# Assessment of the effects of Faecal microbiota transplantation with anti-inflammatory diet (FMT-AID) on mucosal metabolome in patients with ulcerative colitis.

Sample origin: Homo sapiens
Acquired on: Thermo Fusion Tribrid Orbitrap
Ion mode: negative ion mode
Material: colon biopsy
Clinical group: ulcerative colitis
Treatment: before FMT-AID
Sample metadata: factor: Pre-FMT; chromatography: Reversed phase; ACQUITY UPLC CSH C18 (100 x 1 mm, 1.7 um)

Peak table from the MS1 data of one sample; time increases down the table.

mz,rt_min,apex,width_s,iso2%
303.2210,9.96,5.4e4,16,-
343.2132,9.96,4.7e4,14,-
678.4869,9.96,4.3e4,18,-
283.1376,9.96,3.9e4,145,-
388.2114,9.96,3.6e4,16,-
297.1616,9.96,3.1e4,61,-
315.2179,9.96,2.6e4,23,-
112.9873,9.96,1.6e4,51,-
334.0915,9.99,1.6e5,7,-
361.2391,9.99,1.3e5,18,-
201.1497,9.99,1.2e5,9,-
359.2234,9.99,1.1e5,16,-
840.7474,9.99,8.1e4,14,-
449.1640,9.99,5.2e4,11,-
135.0311,9.99,4.0e4,33,-
584.5284,9.99,3.1e4,20,-
238.0724,9.99,3.0e4,9,-
297.1433,9.99,2.8e4,48,-
418.1818,9.99,2.4e4,16,-
307.1548,9.99,2.3e4,12,-
179.0714,9.99,2.2e4,30,-
265.1813,9.99,2.1e4,19,-
267.1440,9.99,1.7e4,56,-
345.1690,10.02,2.5e5,5,-
365.1410,10.02,1.6e5,79,-
520.3785,10.02,1.0e5,34,-
339.1670,10.02,9.7e4,7,-
278.0827,10.02,7.4e4,5,-
309.2077,10.02,4.2e4,37,-
297.1632,10.02,3.8e4,70,-
666.3975,10.02,3.6e4,7,-
253.1813,10.02,2.5e4,25,-
116.9307,10.02,2.4e4,32,-
209.0668,10.02,2.3e4,186,-
295.1920,10.02,2.0e4,32,-
231.1757,10.02,1.8e4,12,-
130.9469,10.02,1.6e4,16,-
221.9869,10.02,1.5e4,34,-
215.1654,10.05,1.3e5,9,-
337.2391,10.05,1.3e5,11,-
363.2549,10.05,1.0e5,11,-
325.2386,10.05,4.6e4,14,-
424.1570,10.05,3.9e4,11,-
380.2814,10.05,3.8e4,7,-
383.1771,10.05,3.2e4,9,-
398.1331,10.05,2.4e4,7,-
466.1675,10.05,2.0e4,7,-
168.0302,10.05,1.9e4,44,-
393.2137,10.05,1.9e4,7,-
297.2071,10.05,1.8e4,28,-
199.0976,10.05,1.7e4,25,-
88.0403,10.05,1.7e4,28,-
555.2739,10.05,1.7e4,45,-
165.0194,10.05,1.5e4,16,-
590.4935,10.05,1.5e4,47,-
193.0354,10.05,1.3e4,33,-
275.1657,10.08,2.7e5,7,-
347.1847,10.08,1.6e5,7,-
491.2774,10.08,1.5e5,5,-
264.0882,10.08,1.1e5,7,-
255.1969,10.08,1.0e5,12,-
427.1645,10.08,6.6e4,11,-
347.2209,10.08,6.3e4,11,-
239.1655,10.08,5.3e4,9,-
485.0700,10.08,4.3e4,7,-
816.7474,10.08,3.8e4,11,-
415.2087,10.08,3.4e4,7,-
115.9233,10.08,3.2e4,14,-
429.1603,10.08,2.4e4,11,-
369.1278,10.08,1.9e4,72,-
750.5317,10.08,1.7e4,48,-
472.2467,10.08,1.5e4,49,-
243.0335,10.08,1.4e4,9,-
130.0509,10.08,1.2e4,22,-
271.1920,10.10,1.5e5,7,-
408.1619,10.10,6.4e4,12,-
283.1920,10.10,4.4e4,46,-
402.3597,10.10,4.4e4,7,-
268.1711,10.10,4.0e4,9,-
816.5587,10.10,3.2e4,37,-
597.3062,10.10,2.9e4,56,-
347.2001,10.10,2.6e4,14,-
850.5632,10.10,2.5e4,26,-
738.5406,10.10,1.8e4,35,-
194.0670,10.10,1.6e4,26,-
265.0835,10.13,1.3e5,9,-
247.1707,10.13,1.1e5,9,-
645.3411,10.13,9.8e4,5,-
257.2126,10.13,9.5e4,10,-
774.5311,10.13,7.1e4,40,-
389.2377,10.13,6.8e4,14,-
311.1593,10.13,4.6e4,21,-
341.2339,10.13,3.8e4,21,-
571.2901,10.13,3.8e4,72,-
595.2903,10.13,2.8e4,54,-
297.1453,10.13,2.8e4,28,-
322.1665,10.13,2.7e4,9,-
381.2272,10.13,2.2e4,10,-
414.3233,10.13,2.0e4,31,-
511.2572,10.13,1.7e4,61,-
131.9155,10.13,1.5e4,35,-
355.1124,10.13,1.3e4,12,-
453.2869,10.16,2.2e5,5,-
407.2812,10.16,1.5e5,7,-
267.1970,10.16,9.6e4,10,-
441.2504,10.16,9.5e4,16,-
388.1563,10.16,4.1e4,9,-
377.2108,10.16,2.7e4,10,-
367.2499,10.16,2.7e4,25,-
662.3671,10.16,2.5e4,10,-
307.1922,10.16,1.9e4,10,-
221.1314,10.16,1.1e4,14,-
221.1549,10.19,2.5e5,5,-
357.2806,10.19,8.1e4,16,-
815.5552,10.19,6.7e4,42,-
737.5389,10.19,4.2e4,53,-
83.0630,10.19,4.1e4,38,-
239.0676,10.19,3.3e4,14,-
345.1327,10.19,2.4e4,9,-
114.0560,10.19,2.1e4,155,-
582.5360,10.19,1.7e4,24,-
291.1645,10.19,1.3e4,9,-
315.1969,10.22,1.3e5,10,-
129.9363,10.22,3.0e4,31,-
516.2953,10.22,3.0e4,9,-
173.9261,10.22,2.9e4,35,-
462.3002,10.22,2.6e4,12,-
148.9389,10.22,1.7e4,35,-
800.5467,10.25,1.3e5,42,-
406.2357,10.25,9.8e4,5,-
363.2549,10.25,8.7e4,7,-
305.2127,10.25,4.1e4,9,-
383.2425,10.25,1.8e4,14,-
325.1733,10.25,1.7e4,26,-
100.9350,10.25,1.7e4,38,-
276.1973,10.28,1.1e5,7,-
385.2003,10.28,9.8e4,5,-
342.2476,10.28,3.8e4,44,-
574.3139,10.28,3.3e4,9,-
644.3946,10.28,2.1e4,7,-
324.1723,10.28,1.3e4,42,-
262.9121,10.28,1.3e4,24,-
189.9315,10.28,1.2e4,12,-
310.9319,10.28,1.1e4,9,-
165.0408,10.31,1.6e5,7,-
285.2074,10.31,1.1e5,12,-
275.1690,10.31,7.9e4,145,-
619.2903,10.31,7.4e4,74,-
394.1757,10.31,2.3e4,80,-
526.3065,10.31,2.2e4,70,-
256.1920,10.31,1.9e4,7,-
411.0946,10.31,1.8e4,45,-
83.0638,10.31,1.7e4,22,-
329.2698,10.31,1.5e4,7,-
83.1745,10.31,1.4e4,15,-
341.2071,10.31,1.2e4,10,-
529.2813,10.33,9.8e4,5,-
540.3314,10.33,8.7e4,19,-
824.5467,10.33,7.9e4,36,-
600.5218,10.33,7.5e4,33,-
536.3731,10.33,4.5e4,17,-
714.5098,10.33,4.5e4,52,-
337.2000,10.33,3.8e4,8,-
401.2703,10.33,2.9e4,7,-
523.2880,10.33,2.8e4,81,-
226.9660,10.33,2.1e4,36,-
369.2286,10.33,1.9e4,12,-
488.3238,10.33,1.8e4,7,-
325.1960,10.33,1.7e4,17,-
148.9187,10.33,1.6e4,36,-
510.2832,10.33,1.6e4,31,-
801.5501,10.36,6.3e4,44,-
305.1890,10.36,4.2e4,9,-
582.5385,10.36,2.3e4,24,-
501.3225,10.36,2.1e4,10,-
739.5362,10.36,1.2e4,15,-
666.5697,10.36,1.1e4,8,-
567.3115,10.39,1.7e5,5,-
498.3554,10.39,1.3e5,5,-
339.2151,10.39,8.0e4,7,-
331.2048,10.39,5.4e4,7,-
532.3415,10.39,3.7e4,10,-
353.1883,10.39,2.4e4,14,-
536.3000,10.39,2.1e4,9,-
832.7422,10.42,6.2e4,7,-
173.4678,10.42,4.8e4,23,-
381.2651,10.42,2.5e4,9,-
160.9761,10.42,1.3e4,10,-
371.2442,10.45,2.4e5,7,-
856.7416,10.45,1.8e5,5,-
291.1604,10.45,1.7e5,14,-
355.2048,10.45,1.1e5,7,-
852.5780,10.45,1.0e5,38,19
586.3159,10.45,9.3e4,12,-
419.1535,10.45,5.9e4,7,-
377.1869,10.45,4.4e4,7,-
751.5895,10.45,4.0e4,33,-
825.5502,10.45,3.5e4,33,-
848.6824,10.45,2.1e4,37,-
803.5663,10.45,1.8e4,33,-
